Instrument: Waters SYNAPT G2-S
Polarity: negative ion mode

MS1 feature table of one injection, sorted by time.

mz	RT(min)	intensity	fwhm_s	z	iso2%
173.081	4.22	2.5e3	5	-	-
269.066	4.22	2.0e3	21	-	-
377.177	4.22	1.5e3	5	-	-
129.091	4.22	9.5e2	6	-	-
282.093	4.22	7.0e2	6	-	-
405.172	4.22	6.0e2	9	-	-
249.075	4.22	5.6e2	6	-	-
294.134	4.22	5.1e2	16	-	-
463.118	4.22	5.1e2	12	-	-
298.059	4.22	4.0e2	6	-	-
333.006	4.22	2.4e2	34	-	-
251.127	4.24	1.4e3	6	-	-
371.167	4.24	1.1e3	5	-	-
428.186	4.24	7.6e2	6	-	-
391.194	4.24	6.0e2	7	-	-
429.170	4.24	5.0e2	10	-	-
342.178	4.24	3.7e2	5	-	-
214.964	4.24	2.6e2	15	-	-
389.141	4.26	4.2e3	6	-	-
262.067	4.26	1.0e3	3	-	-
243.121	4.26	7.8e2	5	-	-
411.123	4.26	6.9e2	4	-	-
509.031	4.26	3.1e2	42	-	-
311.052	4.28	9.5e2	4	-	-
347.167	4.28	8.7e2	5	-	-
172.076	4.28	7.0e2	19	-	-
254.101	4.28	6.0e2	4	-	-
473.102	4.28	5.5e2	4	-	-
736.142	4.28	5.5e2	4	-	-
242.995	4.28	4.8e2	22	-	-
295.151	4.28	4.3e2	5	-	-
311.147	4.28	4.1e2	6	-	-
259.026	4.28	3.4e2	17	-	-
257.136	4.28	2.8e2	18	-	-
361.147	4.30	2.8e3	5	1	-
171.102	4.30	2.5e3	4	1	-
359.166	4.30	1.6e3	8	1	-
184.097	4.30	1.3e3	9	1	-
252.031	4.30	1.1e3	20	1	-
373.145	4.30	8.6e2	6	-	-
604.236	4.30	7.4e2	8	-	-
127.112	4.30	3.2e2	4	-	-
676.231	4.30	3.1e2	6	-	-
379.008	4.30	3.0e2	30	-	-
301.163	4.30	2.7e2	17	-	-
771.369	4.31	4.9e3	4	1	-
453.168	4.31	3.5e3	5	1	8
254.138	4.31	2.6e3	6	1	-
793.351	4.31	2.3e3	4	1	-
153.091	4.31	9.7e2	5	-	-
515.137	4.31	7.2e2	4	-	-
626.214	4.31	7.0e2	4	1	-
485.107	4.31	5.8e2	5	-	-
469.140	4.31	4.2e2	4	-	-
527.035	4.31	3.6e2	14	-	-
259.107	4.31	3.4e2	5	-	-
215.127	4.31	3.3e2	11	-	-
505.130	4.31	3.3e2	6	-	-
625.130	4.31	3.0e2	13	-	-
461.067	4.31	2.8e2	6	-	-
339.200	4.31	2.7e2	7	-	-
345.151	4.33	8.1e2	11	1	-
270.063	4.33	7.4e2	7	-	-
219.064	4.33	6.1e2	5	-	-
351.091	4.33	2.6e2	5	-	-
137.024	4.35	2.0e3	10	-	-
243.079	4.35	1.8e3	4	-	-
433.109	4.35	1.2e3	9	1	-
441.170	4.35	4.3e2	11	-	-
443.184	4.35	4.1e2	6	-	-
227.128	4.35	3.3e2	7	-	-
277.127	4.36	2.2e3	5	-	-
284.148	4.36	2.2e3	4	-	-
347.131	4.36	1.8e3	4	-	-
292.114	4.36	1.1e3	6	-	-
199.096	4.36	1.0e3	8	-	-
193.034	4.36	7.8e2	7	-	-
201.112	4.36	6.5e2	6	-	-
407.188	4.36	5.7e2	6	-	-
257.099	4.36	5.6e2	7	-	-
169.086	4.36	5.6e2	7	-	-
413.102	4.36	4.8e2	5	-	-
221.078	4.36	4.3e2	7	-	-
277.163	4.36	4.0e2	7	-	-
376.137	4.36	3.9e2	5	-	-
209.092	4.36	3.6e2	4	-	-
299.146	4.36	3.1e2	4	-	-
289.108	4.36	2.9e2	10	-	-
447.088	4.36	2.5e2	10	-	-
344.114	4.36	2.5e2	6	-	-
485.160	4.38	1.7e3	5	1	-
385.146	4.38	1.6e3	7	-	-
174.955	4.38	9.3e2	19	-	-
155.107	4.38	8.8e2	5	-	-
244.154	4.38	8.7e2	5	-	-
245.138	4.38	8.6e2	8	1	-
186.113	4.38	5.5e2	8	-	-
393.154	4.38	4.5e2	16	-	-
280.117	4.38	3.6e2	8	-	-
327.084	4.38	3.3e2	6	-	-
511.049	4.38	2.5e2	18	-	-
285.130	4.38	2.4e2	18	-	-
321.152	4.40	3.8e3	5	-	-
489.060	4.40	9.0e2	5	-	-
409.201	4.40	6.0e2	8	-	-
327.104	4.40	5.1e2	6	-	-
223.060	4.40	4.5e2	8	-	-
325.161	4.40	3.4e2	11	-	-
323.157	4.40	2.5e2	8	-	-
459.086	4.43	1.3e3	8	-	-
373.183	4.43	1.1e3	6	-	-
306.136	4.43	8.5e2	6	-	-
265.142	4.43	5.5e2	7	-	-
481.067	4.43	4.8e2	7	-	-
256.117	4.43	4.6e2	6	-	-
223.096	4.43	4.5e2	6	-	-
381.151	4.43	3.8e2	6	-	-
435.217	4.44	2.9e3	6	-	-
254.101	4.44	1.8e3	6	-	-
449.104	4.44	1.6e3	6	-	-
529.128	4.44	7.8e2	5	-	-
656.288	4.44	5.0e2	8	2	-
261.110	4.44	4.8e2	7	-	-
130.965	4.44	4.6e2	10	-	-
256.154	4.44	4.1e2	7	-	-
294.136	4.44	3.9e2	13	-	-
273.074	4.44	3.2e2	12	-	-
433.200	4.44	3.1e2	20	-	-
415.192	4.44	2.9e2	10	-	-
230.139	4.46	2.5e3	4	1	-
185.117	4.46	2.2e3	4	-	-
283.117	4.46	1.1e3	4	-	-
459.089	4.46	1.0e3	6	-	-
387.196	4.46	6.2e2	8	-	-
285.168	4.46	5.8e2	6	-	-
292.079	4.46	3.8e2	7	-	-
283.154	4.46	2.7e2	8	-	-
194.045	4.48	1.0e3	6	-	-
241.142	4.48	8.0e2	5	-	-
299.184	4.48	7.3e2	7	-	-
150.055	4.48	6.4e2	6	-	-
381.126	4.48	6.1e2	5	-	-
418.204	4.48	5.2e2	5	-	-
347.119	4.48	4.9e2	7	-	-
289.000	4.48	3.1e2	19	-	-
225.111	4.48	2.6e2	12	-	-
269.137	4.50	4.9e3	4	1	-
273.168	4.50	2.4e3	6	1	-
237.123	4.50	8.1e2	4	1	-
301.145	4.50	4.6e2	4	-	-
106.066	4.50	4.2e2	5	-	-
425.141	4.50	3.8e2	8	-	-
243.122	4.51	3.1e3	4	1	-
321.008	4.51	1.6e3	28	1	13
398.108	4.51	1.4e3	5	-	-
522.195	4.51	9.1e2	12	1	-
373.146	4.51	9.1e2	5	-	-
425.137	4.51	5.8e2	8	-	-
548.290	4.51	4.8e2	4	-	-
333.187	4.51	4.1e2	8	-	-
374.165	4.51	3.8e2	6	-	-
413.074	4.51	3.6e2	4	-	-
469.106	4.51	3.4e2	9	-	-
229.016	4.51	2.4e2	51	-	-
575.265	4.53	2.8e3	4	-	-
850.430	4.53	2.0e3	4	1	-
716.282	4.53	1.9e3	4	1	-
387.161	4.53	1.6e3	6	1	-
368.076	4.53	1.5e3	4	1	-
844.418	4.53	1.2e3	4	-	-
621.261	4.53	9.2e2	4	-	-
155.107	4.53	8.9e2	7	-	-
590.221	4.53	8.2e2	4	-	-
206.153	4.53	6.9e2	4	-	-
388.102	4.53	6.9e2	4	-	-
378.151	4.53	6.5e2	4	1	-
326.111	4.53	3.9e2	5	-	-
357.114	4.53	3.1e2	7	-	-
257.079	4.53	3.0e2	5	-	-
244.998	4.53	2.9e2	19	-	-
413.176	4.53	2.8e2	8	-	-
381.177	4.53	2.5e2	19	-	-
198.112	4.55	2.6e3	5	-	-
403.157	4.55	1.5e3	8	1	-
551.262	4.55	1.4e3	4	-	-
433.109	4.55	1.2e3	6	1	-
431.187	4.55	1.2e3	6	-	-
509.217	4.55	4.2e2	4	-	-
637.138	4.55	3.7e2	16	1	-
153.092	4.55	3.4e2	6	-	-
428.163	4.55	2.9e2	7	-	-
399.124	4.55	2.6e2	13	-	-
383.167	4.56	4.6e3	5	1	-
455.271	4.56	1.6e3	5	-	-
171.102	4.56	1.4e3	5	-	-
231.122	4.56	9.8e2	11	-	-
267.122	4.56	8.6e2	5	-	-
265.106	4.56	3.3e2	15	-	-
203.082	4.56	3.1e2	12	-	-
404.156	4.56	3.0e2	7	-	-
547.013	4.56	2.5e2	19	-	-
435.219	4.58	4.1e3	5	1	-
142.123	4.58	3.5e3	5	-	-
473.067	4.58	2.9e3	6	1	-
411.185	4.58	1.6e3	4	-	-
457.181	4.58	1.2e3	4	-	-
297.038	4.58	9.5e2	6	-	-
319.137	4.58	9.3e2	5	-	-
286.036	4.58	6.1e2	6	-	-
289.164	4.58	5.0e2	5	-	-
291.088	4.58	4.3e2	14	-	-
426.142	4.58	4.3e2	5	-	-
270.060	4.58	3.3e2	7	-	-
107.050	4.58	3.2e2	14	-	-
363.071	4.58	3.1e2	15	-	-
427.153	4.58	2.9e2	12	-	-
183.102	4.58	2.8e2	10	-	-
505.092	4.61	3.0e3	6	1	-
254.099	4.61	3.0e3	6	-	-
316.068	4.61	1.5e3	6	-	-
329.064	4.61	1.1e3	6	-	-
380.171	4.61	1.0e3	25	-	-
295.127	4.61	6.4e2	8	-	-
397.146	4.61	4.0e2	10	-	-
417.115	4.61	4.0e2	12	-	-
292.124	4.61	3.3e2	11	-	-
425.179	4.61	3.1e2	8	-	-
266.138	4.61	2.6e2	8	-	-
242.137	4.61	2.5e2	5	-	-
395.161	4.63	4.4e3	6	1	-
254.138	4.63	4.3e3	6	1	-
465.192	4.63	9.7e2	5	-	-
461.199	4.63	7.1e2	5	-	-
411.196	4.63	3.3e2	8	-	-
285.169	4.64	1.2e3	5	-	-
179.071	4.64	5.2e2	5	-	-
637.130	4.64	4.0e2	30	-	-
359.169	4.64	3.9e2	5	-	-
352.017	4.64	2.6e2	14	-	-
419.131	4.64	2.5e2	5	-	-
360.152	4.64	2.4e2	7	-	-
219.138	4.66	1.8e3	5	-	-
433.203	4.66	1.4e3	6	-	-
335.144	4.66	5.1e2	5	-	-
185.117	4.66	4.8e2	5	-	-
165.092	4.66	4.7e2	4	-	-
547.007	4.66	4.3e2	9	-	-
286.167	4.66	4.1e2	5	-	-
526.035	4.66	3.7e2	13	-	-
421.150	4.66	3.1e2	16	-	-
563.170	4.68	2.3e3	5	1	-
419.094	4.68	2.2e3	5	1	-
514.229	4.68	1.9e3	8	1	-
331.114	4.68	1.0e3	4	-	-
181.086	4.68	5.2e2	5	-	-
379.141	4.68	4.1e2	10	-	-
332.115	4.68	3.9e2	18	-	-
399.126	4.68	3.2e2	13	-	-
207.066	4.68	2.7e2	6	-	-
243.102	4.70	2.3e3	4	-	-
282.133	4.70	2.0e3	5	-	-
247.057	4.70	1.9e3	5	-	-
329.098	4.70	1.3e3	5	1	-
217.122	4.70	7.7e2	5	-	-
137.096	4.70	5.0e2	4	-	-
228.077	4.70	3.9e2	4	-	-
245.138	4.70	3.5e2	10	-	-
387.199	4.71	3.2e3	4	1	6
199.097	4.71	1.8e3	6	-	-
184.097	4.71	1.2e3	8	-	-
351.014	4.71	1.1e3	22	-	-
201.112	4.71	6.1e2	10	-	-
238.108	4.71	4.2e2	7	-	-
188.009	4.71	3.9e2	10	-	-
251.127	4.71	3.9e2	9	-	-
417.173	4.71	2.5e2	16	-	-
445.204	4.71	2.5e2	17	-	-
383.168	4.73	1.8e3	7	-	-
363.162	4.73	1.4e3	6	-	-
525.265	4.73	4.0e2	8	-	-
279.133	4.73	3.4e2	5	-	-
557.128	4.73	3.4e2	10	-	-
349.184	4.73	3.0e2	6	-	-
198.113	4.75	2.5e3	6	-	-
389.141	4.75	1.1e3	9	1	-
265.143	4.75	9.6e2	6	-	-
373.146	4.75	3.4e2	10	-	-
253.050	4.75	3.3e2	7	-	-
376.161	4.75	2.9e2	4	-	-
174.955	4.76	1.2e3	61	-	-
405.171	4.76	8.1e2	5	-	-
271.153	4.76	6.4e2	11	-	-
375.163	4.76	4.5e2	8	-	-
463.176	4.76	3.8e2	12	-	-
385.182	4.79	2.1e3	9	1	-
447.125	4.79	1.7e3	5	1	-
361.183	4.79	1.3e3	7	1	-
343.082	4.79	5.7e2	6	-	-
253.142	4.79	4.9e2	6	-	-
255.158	4.79	4.6e2	6	-	-
497.063	4.79	3.3e2	12	-	-
431.224	4.79	3.2e2	11	-	-
337.117	4.79	3.1e2	6	-	-
426.160	4.79	2.7e2	14	-	-
333.125	4.79	2.6e2	8	-	-
347.168	4.81	3.4e3	5	1	-
377.193	4.81	1.2e3	5	-	-
359.112	4.81	9.1e2	6	-	-
695.167	4.81	4.5e2	22	-	-
200.128	4.81	3.5e2	8	-	-
313.163	4.81	2.6e2	32	-	-
186.112	4.83	3.7e3	5	1	-
488.153	4.83	3.6e3	6	-	-
475.083	4.83	1.2e3	7	1	-
234.972	4.83	6.2e2	41	-	-
473.140	4.83	5.8e2	7	-	-
332.060	4.83	3.1e2	7	-	-
321.152	4.84	1.3e3	9	1	-
347.204	4.84	9.3e2	5	-	-
560.299	4.84	8.5e2	4	-	-
660.240	4.84	6.2e2	4	-	-
301.145	4.84	5.4e2	5	-	-
461.104	4.84	4.9e2	5	-	-
386.996	4.84	3.8e2	24	-	-
479.193	4.84	2.9e2	11	-	-
421.108	4.84	2.7e2	6	-	-
433.203	4.86	3.4e3	5	-	-
785.325	4.86	2.0e3	4	-	-
411.162	4.86	1.2e3	6	-	-
210.076	4.86	1.1e3	5	-	-
242.137	4.86	9.4e2	7	-	-
119.034	4.86	9.0e2	5	-	-
284.148	4.86	8.7e2	8	-	-
365.014	4.86	8.6e2	41	-	-
179.055	4.86	8.1e2	4	-	-
509.156	4.86	7.2e2	4	-	-
236.091	4.86	7.1e2	48	-	-
101.024	4.86	6.8e2	5	-	-
473.106	4.86	6.7e2	5	-	-
525.126	4.86	6.5e2	5	-	-
285.167	4.86	5.6e2	7	-	-
471.159	4.86	4.3e2	4	-	-
639.261	4.86	3.9e2	4	-	-
196.097	4.86	3.8e2	5	-	-
332.115	4.86	3.6e2	22	-	-
301.000	4.86	3.2e2	18	-	-
799.364	4.86	3.1e2	4	-	-
557.133	4.86	3.0e2	11	-	-
155.018	4.86	2.5e2	9	-	-
425.177	4.88	4.6e3	5	-	-
457.138	4.88	2.5e3	6	1	-
395.165	4.88	1.7e3	6	1	-
323.159	4.88	1.2e3	6	1	-
439.155	4.88	1.1e3	5	1	-
409.161	4.88	9.6e2	5	-	-
253.016	4.88	8.3e2	25	1	-
474.118	4.88	6.7e2	3	-	-
113.024	4.88	5.9e2	6	-	-
391.193	4.88	5.2e2	10	-	-
508.217	4.88	4.5e2	16	-	-
187.096	4.88	4.3e2	4	-	-
161.045	4.88	2.9e2	6	-	-
493.166	4.88	2.4e2	6	-	-
503.138	4.90	5.8e2	4	-	-
198.112	4.90	4.6e2	5	-	-
224.091	4.90	3.8e2	4	-	-
403.156	4.90	3.5e2	10	-	-
219.138	4.91	8.1e2	5	-	-
331.114	4.91	6.1e2	11	-	-
405.209	4.91	5.3e2	5	-	-
283.060	4.91	4.4e2	6	-	-
372.143	4.91	3.7e2	5	-	-
240.122	4.93	3.6e3	5	-	-
243.121	4.93	2.9e3	6	1	-
273.168	4.93	1.8e3	7	1	-
459.087	4.93	1.1e3	8	1	-
444.181	4.93	8.4e2	6	-	-
371.133	4.93	7.5e2	6	-	-
299.054	4.93	2.4e2	9	-	-
361.146	4.95	3.7e3	5	1	-
429.207	4.95	9.2e2	7	1	-
288.123	4.95	8.3e2	5	-	-
204.065	4.95	7.1e2	6	-	-
417.206	4.95	7.0e2	6	1	-
265.104	4.95	6.8e2	6	-	-
203.068	4.95	6.5e2	6	-	-
221.117	4.95	5.7e2	8	-	-
389.119	4.95	4.6e2	10	-	-
385.145	4.95	4.2e2	11	-	-
237.052	4.95	3.8e2	5	-	-
289.065	4.95	3.6e2	4	-	-
415.191	4.95	2.8e2	10	-	-
357.096	4.95	2.7e2	5	-	-
135.080	4.95	2.7e2	5	-	-
199.133	4.95	2.4e2	10	-	-
221.078	4.98	4.0e3	6	1	-
199.096	4.98	2.4e3	7	1	-
223.059	4.98	2.0e3	5	1	-
391.099	4.98	1.2e3	6	-	-
283.048	4.98	1.0e3	7	-	-
